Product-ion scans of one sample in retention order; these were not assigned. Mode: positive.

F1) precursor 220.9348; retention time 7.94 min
90.9767 (999), 91.0543 (125), 119.0492 (422), 135.0439 (113), 163.0389 (189), 163.0755 (74), 174.9852 (124), 178.1227 (351)

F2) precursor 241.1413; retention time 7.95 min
79.9399 (21), 107.0858 (29), 147.1158 (29), 227.2003 (32), 241.1412 (999)

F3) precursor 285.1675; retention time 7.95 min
79.0106 (29), 83.0494 (34), 95.0855 (35), 101.0597 (74), 186.2224 (71), 240.8642 (38), 245.1139 (39), 245.1510 (37), 274.1380 (36), 285.1675 (999)

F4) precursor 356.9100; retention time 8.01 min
81.9480 (22), 90.9767 (999), 122.1468 (25), 208.0199 (22), 220.9346 (735), 273.0733 (40), 288.9215 (259)

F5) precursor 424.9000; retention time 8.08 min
90.9767 (999), 101.0601 (56), 137.1772 (36), 150.8193 (36), 162.8713 (39), 220.9345 (967), 288.9207 (482)

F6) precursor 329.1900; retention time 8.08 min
90.9768 (376), 124.0870 (252), 148.0869 (42), 165.1136 (257), 166.0975 (37), 178.1342 (24), 207.1236 (300), 220.9355 (266), 248.1622 (38), 265.9029 (30), 329.1933 (999)

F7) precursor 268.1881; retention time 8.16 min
90.9766 (50), 250.1777 (883), 251.1813 (164), 268.1878 (999)

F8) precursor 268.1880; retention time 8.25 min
90.9767 (44), 228.2320 (19), 250.1511 (18), 250.1777 (910), 251.1810 (168), 268.1879 (999)

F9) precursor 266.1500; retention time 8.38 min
87.0442 (913), 90.9769 (213), 128.8727 (198), 163.0386 (243), 220.9071 (999), 249.1474 (267)

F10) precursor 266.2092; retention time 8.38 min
82.9052 (48), 87.0441 (241), 90.9769 (56), 220.0252 (77), 220.9076 (108), 228.0686 (54), 266.2097 (999)

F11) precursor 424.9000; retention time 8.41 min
80.9481 (30), 90.9767 (937), 220.9346 (999), 265.0086 (43), 288.9219 (530)

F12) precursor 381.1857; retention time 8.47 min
78.0028 (16), 80.9478 (35), 84.0995 (14), 87.0443 (282), 101.9068 (13), 154.1227 (37), 171.1483 (18), 234.9128 (18), 255.8353 (20), 366.1654 (19), 381.1852 (999)

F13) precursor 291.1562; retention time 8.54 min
90.9768 (55), 94.0279 (27), 162.0794 (30), 163.1674 (35), 291.1569 (999)

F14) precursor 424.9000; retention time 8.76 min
82.9735 (25), 90.9768 (999), 166.7929 (34), 220.9350 (707), 288.9207 (380)

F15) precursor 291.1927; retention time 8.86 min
225.0466 (25), 243.2497 (43), 250.0805 (44), 269.0316 (27), 291.1923 (999)

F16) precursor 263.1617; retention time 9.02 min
263.1617 (999), 263.2355 (74)

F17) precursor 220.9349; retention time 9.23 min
90.9767 (999), 91.0542 (130), 91.9801 (21), 118.0410 (28), 119.0492 (448), 135.0438 (142), 142.1674 (22), 163.0393 (277), 163.0749 (154), 174.9850 (40), 178.1230 (449), 198.0010 (23)

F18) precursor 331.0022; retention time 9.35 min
98.9842 (999), 105.0337 (75), 174.9921 (54), 176.9893 (102)

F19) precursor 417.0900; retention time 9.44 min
105.0334 (12), 201.1120 (17), 387.0385 (35), 388.0433 (16), 401.0535 (23), 402.0614 (101), 403.0642 (29), 417.0852 (999)

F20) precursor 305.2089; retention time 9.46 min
90.9768 (22), 107.0853 (21), 107.9670 (34), 305.2083 (999)

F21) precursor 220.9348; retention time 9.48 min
87.0440 (40), 90.9768 (999), 91.0544 (270), 119.0492 (565), 119.0852 (45), 135.0441 (160), 163.0389 (386), 163.0753 (176), 165.1258 (35), 174.9842 (52), 178.1224 (528)

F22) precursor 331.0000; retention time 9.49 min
93.0699 (29), 98.9841 (131), 105.0336 (999), 106.0369 (91), 135.1171 (22), 219.9012 (26), 234.0666 (34), 291.1352 (81), 312.9857 (383), 313.9883 (155)

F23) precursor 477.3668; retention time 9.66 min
250.1778 (999), 251.1812 (177), 437.1931 (80), 477.3663 (484)

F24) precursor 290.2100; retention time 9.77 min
90.9768 (153), 105.0337 (204), 119.0852 (215), 123.0808 (201), 124.0866 (198), 133.0644 (179), 166.0973 (182), 179.1434 (242), 249.1824 (356), 290.2091 (999)

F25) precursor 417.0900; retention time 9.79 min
91.0994 (7), 91.9273 (9), 105.0334 (9), 119.0856 (15), 161.8653 (8), 164.9411 (8), 182.1506 (9), 346.8671 (10), 369.0497 (10), 387.0394 (18), 388.0416 (10), 401.0525 (17), 402.0604 (114), 403.0663 (19), 417.0854 (999)

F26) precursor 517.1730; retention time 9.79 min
107.9398 (11), 119.0857 (19), 234.0044 (66), 236.0023 (15), 274.9072 (25), 276.9032 (128), 303.9570 (14), 326.1443 (14), 363.3772 (16), 511.2928 (16), 517.1727 (999)

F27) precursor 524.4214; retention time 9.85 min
76.9928 (13), 85.1189 (11), 115.0157 (11), 120.8346 (11), 184.8893 (83), 192.9553 (14), 252.8769 (48), 320.8648 (23), 346.8090 (13), 437.1895 (13), 507.3947 (331), 508.3984 (120), 524.4214 (999)

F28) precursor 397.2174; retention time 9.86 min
136.1658 (10), 357.1503 (15), 367.1690 (46), 379.3142 (475), 380.3167 (187), 382.1930 (250), 383.1956 (120), 397.2166 (999)

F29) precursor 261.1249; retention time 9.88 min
90.9768 (516), 133.0908 (33), 204.0929 (57), 232.0882 (45), 261.1287 (999)

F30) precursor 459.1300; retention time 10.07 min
81.0702 (6), 105.0330 (6), 119.0855 (129), 135.0803 (36), 135.1172 (5), 168.0353 (7), 228.1965 (7), 282.2781 (52), 283.2824 (8), 391.1472 (24), 429.0862 (32), 430.0895 (7), 443.1019 (24), 444.1082 (78), 445.1130 (24), 459.1322 (999)

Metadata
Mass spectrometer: Q Exactive
Method: positive mode
Run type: blank
Dataset: Marine DOM Hawaii K-Bay Survey
Repository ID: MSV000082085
